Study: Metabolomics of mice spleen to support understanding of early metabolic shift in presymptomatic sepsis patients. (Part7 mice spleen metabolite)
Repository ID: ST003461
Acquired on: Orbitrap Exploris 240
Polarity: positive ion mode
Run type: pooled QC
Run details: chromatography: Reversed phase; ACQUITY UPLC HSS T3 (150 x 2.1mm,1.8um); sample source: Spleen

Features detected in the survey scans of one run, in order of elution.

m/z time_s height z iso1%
437.267 304 2.8e5 - -
201.123 305 2.7e6 1 10
427.266 305 2.4e6 2 45
274.176 305 1.6e6 1 12
345.225 305 1.5e6 - -
272.694 305 5.7e5 - -
307.122 305 5.6e5 - -
544.382 305 5.1e5 - -
391.903 305 4.6e5 3 62
492.334 305 3.7e5 2 56
501.266 305 3.6e5 - -
603.767 305 2.9e5 - -
314.091 306 1.8e6 2 25
402.271 306 1.6e6 1 20
630.998 306 1.3e6 3 105
437.772 306 1.0e6 2 48
391.719 306 8.6e5 2 36
223.118 306 8.1e5 - -
627.175 306 6.6e5 1 33
199.144 306 5.1e5 - -
333.156 306 5.0e5 - -
245.100 306 4.2e5 - -
421.722 306 3.4e5 - -
292.184 306 2.8e5 - -
269.113 306 1.3e6 - -
359.265 306 1.2e6 - -
303.166 306 8.0e5 - -
374.240 306 4.6e5 - -
454.242 306 4.3e5 - -
529.273 306 4.2e5 - -
446.236 306 4.1e5 - -
239.648 306 2.9e5 - -
306.081 307 1.9e6 - -
488.235 307 1.3e6 1 20
326.182 307 1.0e6 - -
153.060 307 5.0e5 - -
418.230 307 5.0e5 - -
276.138 307 4.5e5 - -
435.740 307 3.6e5 - -
332.182 308 2.0e6 - -
361.245 308 1.6e6 1 17
596.268 308 7.0e5 - -
331.198 308 4.4e5 - -
484.954 308 2.0e6 3 84
225.121 308 1.2e6 - -
405.271 308 8.3e5 - -
726.927 308 7.4e5 2 68
207.080 308 7.3e5 - -
546.806 308 7.1e5 2 65
617.974 308 6.9e5 - -
618.174 308 5.8e5 - -
772.215 308 5.7e5 2 49
271.075 308 5.0e5 - -
556.236 308 4.5e5 - -
617.773 308 4.4e5 - -
401.214 308 4.3e5 - -
618.375 308 4.0e5 - -
771.965 308 3.9e5 2 147
442.277 308 3.5e5 - -
364.873 308 3.2e5 3 67
508.288 308 3.0e5 - -
430.228 308 2.8e5 - -
387.271 309 2.6e6 1 19
151.096 309 2.5e6 1 6
488.972 309 1.6e6 3 72
268.127 309 1.1e6 - -
444.779 309 1.1e6 - -
89.060 309 8.4e5 - -
239.103 309 7.5e5 - -
147.076 309 7.3e5 - -
732.954 309 7.0e5 2 76
507.979 309 6.1e5 3 83
229.118 309 6.0e5 - -
342.166 309 4.6e5 - -
528.800 309 4.1e5 2 46
340.719 309 3.8e5 - -
761.465 309 2.8e5 2 65
241.118 310 1.4e6 - -
258.145 310 1.1e6 - -
296.124 310 1.1e6 1 16
240.134 310 9.7e5 - -
368.229 310 4.4e5 - -
258.174 310 4.2e5 - -
261.144 310 4.1e5 - -
444.593 310 6.2e5 3 63
498.231 310 5.0e5 - -
245.113 310 4.4e5 - -
381.213 310 3.9e5 - -
455.225 310 3.6e5 - -
187.108 311 1.8e6 1 8
666.386 311 1.0e6 2 71
259.129 311 9.6e5 - -
114.055 311 7.8e5 - -
314.111 311 5.0e5 - -
203.103 311 4.6e5 - -
619.354 311 3.5e5 2 60
403.230 311 3.1e5 - -
550.223 312 2.3e6 - -
467.225 312 1.8e6 1 24
253.118 312 1.4e6 1 16
551.304 312 1.3e6 - -
90.055 312 1.2e6 - -
291.049 312 1.0e6 1 12
369.140 312 6.0e5 - -
543.135 312 5.3e5 - -
177.087 312 4.8e5 - -
138.043 312 4.7e5 - -
567.101 312 4.5e5 1 33
604.349 312 4.1e5 1 19
345.213 312 3.5e5 - -
243.183 312 2.9e5 - -
573.648 312 1.6e6 3 75
603.383 312 5.8e5 - -
359.204 312 4.6e5 - -
159.028 312 4.4e5 - -
430.739 312 3.5e5 - -
452.617 312 3.4e5 3 82
537.278 312 3.0e5 - -
334.690 312 3.0e5 - -
678.422 312 2.9e5 2 86
99.044 312 2.8e5 - -
302.195 313 8.2e5 - -
262.645 313 5.7e5 - -
524.282 313 4.7e5 - -
527.980 314 1.1e6 3 88
208.133 314 1.1e6 1 11
362.086 314 7.0e5 - -
555.252 314 5.7e5 - -
244.191 314 3.3e5 - -
328.696 314 3.2e5 - -
331.234 314 2.5e6 1 19
211.105 314 1.8e6 - -
310.140 314 1.7e6 - -
441.209 314 1.1e6 - -
478.251 314 5.1e5 - -
513.964 314 4.0e5 3 63
290.135 314 4.0e5 - -
389.251 314 3.8e5 - -
289.048 314 3.4e5 - -
431.215 314 3.0e5 2 47
272.124 314 2.9e5 - -
456.220 315 1.1e6 - -
365.218 315 9.9e5 - -
375.260 315 9.3e5 - -
354.214 315 6.0e5 - -
357.250 315 5.4e5 - -
429.188 315 4.9e5 - -
385.238 315 4.3e5 2 53
372.671 315 4.3e5 2 36
535.201 316 2.6e6 - -
177.102 316 2.5e6 1 12
335.151 316 2.5e6 2 25
324.192 316 1.8e6 1 15
557.183 316 1.6e6 - -
302.182 316 1.5e6 - -
345.213 316 7.4e5 - -
153.054 316 6.5e5 - -
306.060 316 6.4e5 - -
153.041 316 5.9e5 - -
629.325 316 5.2e5 1 30
451.229 316 5.1e5 - -
135.030 316 4.2e5 - -
239.648 316 3.8e5 - -
317.182 316 3.6e5 - -
368.029 316 3.5e5 - -
290.086 316 2.6e6 1 13
120.066 316 2.0e6 - -
486.231 316 1.7e6 - -
283.129 316 1.7e6 1 12
260.161 316 1.6e6 - -
241.116 316 1.2e6 1 11
669.295 316 8.9e5 - -
447.269 316 8.0e5 2 43
201.123 316 6.7e5 - -
395.229 316 5.5e5 - -
171.113 316 4.2e5 - -
215.660 316 4.2e5 - -
709.822 316 4.1e5 - -
430.314 316 4.0e5 - -
357.213 316 3.1e5 - -
727.861 316 3.1e5 - -
359.193 316 3.1e5 - -
710.022 316 3.1e5 - -
442.748 316 2.9e5 2 55
364.743 317 2.2e6 2 44
288.155 317 9.0e5 - -
327.190 317 5.6e5 - -
482.708 317 4.0e5 - -
260.197 318 1.8e6 - -
359.240 318 8.6e5 1 18
279.690 318 3.7e5 - -
237.090 318 3.3e5 - -
373.701 318 2.9e6 2 41
333.192 318 1.3e6 - -
346.197 318 1.1e6 - -
229.663 318 7.5e5 - -
387.271 318 5.3e5 - -
746.395 318 3.7e5 - -
120.081 318 2.8e5 - -
551.323 319 1.9e6 2 48
118.086 319 1.2e6 - -
235.111 319 7.8e5 - -
661.316 319 6.9e5 - -
133.105 319 6.6e5 - -
361.245 319 5.4e5 - -
414.271 319 5.2e5 - -
367.884 319 4.5e5 3 63
199.144 319 4.4e5 - -
749.434 319 4.3e5 - -
73.084 319 3.8e5 - -
483.286 319 3.6e5 - -
488.283 319 3.6e5 - -
239.137 320 2.5e6 1 11
320.175 320 2.1e6 - -
723.829 320 1.5e6 - -
455.284 320 1.1e6 1 25
375.239 320 8.8e5 - -
724.231 320 8.1e5 - -
749.633 320 5.7e5 - -
218.152 320 5.1e5 - -
749.835 320 4.7e5 - -
317.079 320 4.7e5 - -
603.358 320 4.5e5 - -
560.286 320 4.2e5 - -
904.785 320 3.9e5 - -
740.631 320 3.4e5 - -
402.246 320 3.0e5 - -
904.534 320 2.9e5 2 97
724.030 320 1.4e6 - -
116.071 320 1.4e6 - -
388.256 320 1.3e6 - -
539.326 320 9.5e5 3 85
153.041 320 8.9e5 - -
192.138 320 8.0e5 1 13
723.628 320 6.7e5 1 30
274.140 320 5.6e5 - -
430.278 320 5.4e5 - -
462.785 320 5.3e5 2 49
518.265 320 5.3e5 - -
724.431 320 5.0e5 - -
543.999 320 4.8e5 3 91
193.131 320 4.6e5 - -
397.220 320 4.5e5 1 43
713.820 320 3.8e5 - -
713.620 320 3.3e5 - -
451.267 320 3.1e5 - -
594.851 320 2.9e5 2 99
359.229 321 2.2e6 - -
776.461 321 1.6e6 2 87
375.188 321 1.5e6 1 14
363.753 321 1.2e6 2 40
292.169 321 1.1e6 - -
297.108 321 1.1e6 - -
373.256 321 7.9e5 - -
391.182 321 7.6e5 - -
389.251 321 7.5e5 - -
293.113 321 6.7e5 - -
501.267 321 5.2e5 - -
347.192 321 4.1e5 - -
385.256 321 3.9e5 - -
397.170 321 3.6e5 - -
452.740 321 3.4e5 - -
388.734 321 3.2e5 - -
446.016 321 3.1e5 - -
389.203 321 3.0e5 - -
535.950 321 3.0e5 3 81
201.123 322 2.9e6 1 9
316.127 322 1.6e6 - -
279.134 322 1.4e6 - -
294.689 322 9.1e5 - -
350.219 322 7.6e5 1 25
235.658 322 7.5e5 - -
311.124 322 7.1e5 - -
572.324 322 7.1e5 3 100
373.281 322 6.8e5 - -
594.685 322 6.4e5 3 96
782.416 322 5.5e5 - -
470.309 322 5.4e5 - -
429.495 322 5.3e5 - -
130.086 322 5.2e5 - -
429.745 322 3.3e5 - -
391.237 322 3.0e5 - -
267.643 322 2.6e6 2 26
534.278 322 1.8e6 1 28
499.239 322 1.7e6 1 26
290.171 322 7.7e5 - -
266.092 322 5.8e5 - -
275.125 322 5.2e5 - -
291.119 322 5.0e5 - -
377.714 322 3.7e5 - -
556.259 322 3.5e5 - -
692.217 322 3.4e5 - -
162.076 322 3.1e5 - -
389.238 322 3.0e5 - -
442.277 323 9.5e5 1 18
565.761 323 8.0e5 2 69
584.801 323 7.1e5 2 57
531.176 323 5.7e5 - -
276.180 323 3.5e5 - -
734.230 323 3.3e5 - -
491.609 323 3.2e5 - -
366.214 323 1.0e6 - -
524.767 323 5.6e5 2 48
459.256 323 5.4e5 - -
734.030 323 4.5e5 - -
733.830 323 4.1e5 - -
271.182 323 3.0e5 - -
402.271 323 2.8e5 - -
359.265 324 1.4e6 - -
490.786 324 1.2e6 2 55
517.262 324 7.5e5 - -
455.262 324 6.5e5 2 51
584.297 324 5.8e5 - -
683.876 324 5.3e5 2 76
375.235 324 4.9e5 - -
456.252 324 3.9e5 3 77
348.177 324 3.1e5 - -
411.224 325 2.0e6 2 41
485.359 325 1.2e6 - -
336.711 325 5.0e5 - -
407.229 325 3.1e5 - -
278.117 325 1.7e6 - -
706.824 325 5.2e5 - -
161.092 325 4.4e5 - -
696.413 325 2.8e5 - -
282.142 326 1.6e6 - -
345.250 326 1.3e6 1 18
546.987 326 9.6e5 3 90
583.284 326 6.9e5 - -
820.232 326 6.9e5 2 62
706.623 326 6.7e5 - -
706.423 326 6.5e5 - -
225.087 326 6.2e5 - -
393.250 326 6.0e5 - -
656.387 326 5.9e5 - -
337.080 326 4.8e5 - -
656.587 326 4.6e5 - -
144.066 326 4.5e5 - -
343.198 326 4.3e5 - -
706.222 326 4.3e5 - -
292.145 326 4.0e5 - -
656.989 326 3.7e5 - -
732.227 326 3.4e5 - -
391.201 327 1.3e6 - -
241.118 327 1.1e6 - -
298.115 327 8.6e5 - -
495.286 327 8.2e5 2 54
349.659 327 7.6e5 2 47
819.980 327 5.5e5 2 160
656.186 327 4.4e5 - -
259.129 327 3.7e5 - -
235.111 327 3.6e5 - -
727.833 327 3.5e5 - -
656.788 327 3.3e5 - -
732.027 327 3.2e5 - -
732.428 327 3.1e5 - -
88.112 327 2.9e5 - -
330.526 327 2.8e5 - -
338.171 327 2.2e6 1 19
360.701 327 1.5e6 - -
274.091 327 6.2e5 - -
318.202 327 5.3e5 - -
467.259 327 4.9e5 - -
606.862 327 3.9e5 - -
728.033 327 3.8e5 - -
728.234 327 3.3e5 - -
465.292 328 2.1e6 2 55
493.644 328 1.6e6 3 84
288.203 328 1.1e6 - -
512.651 328 5.1e5 3 111
620.010 328 5.0e5 3 93
739.962 328 4.6e5 2 71
359.228 328 4.0e5 - -
303.095 328 3.9e5 - -
553.814 328 3.7e5 2 53
148.060 328 2.8e5 - -
361.199 329 2.2e6 1 17
340.198 329 9.8e5 - -
342.159 329 8.5e5 - -
401.287 329 5.7e5 - -
355.198 329 3.5e5 - -
137.046 329 3.1e5 - -
444.318 329 2.9e5 - -
591.305 329 2.8e5 - -
320.175 330 2.2e6 - -
389.690 330 1.5e6 2 38
199.144 330 1.3e6 - -
310.174 330 1.2e6 - -
310.140 330 1.2e6 - -
373.706 330 1.2e6 2 40
418.266 330 1.0e6 - -
472.949 330 8.3e5 3 96
708.920 330 8.1e5 2 64
581.803 330 7.2e5 - -
252.159 330 6.8e5 1 16
581.553 330 6.5e5 2 67
746.403 330 5.6e5 1 37
567.678 330 4.7e5 3 84
662.696 330 3.9e5 - -
497.274 330 3.9e5 - -
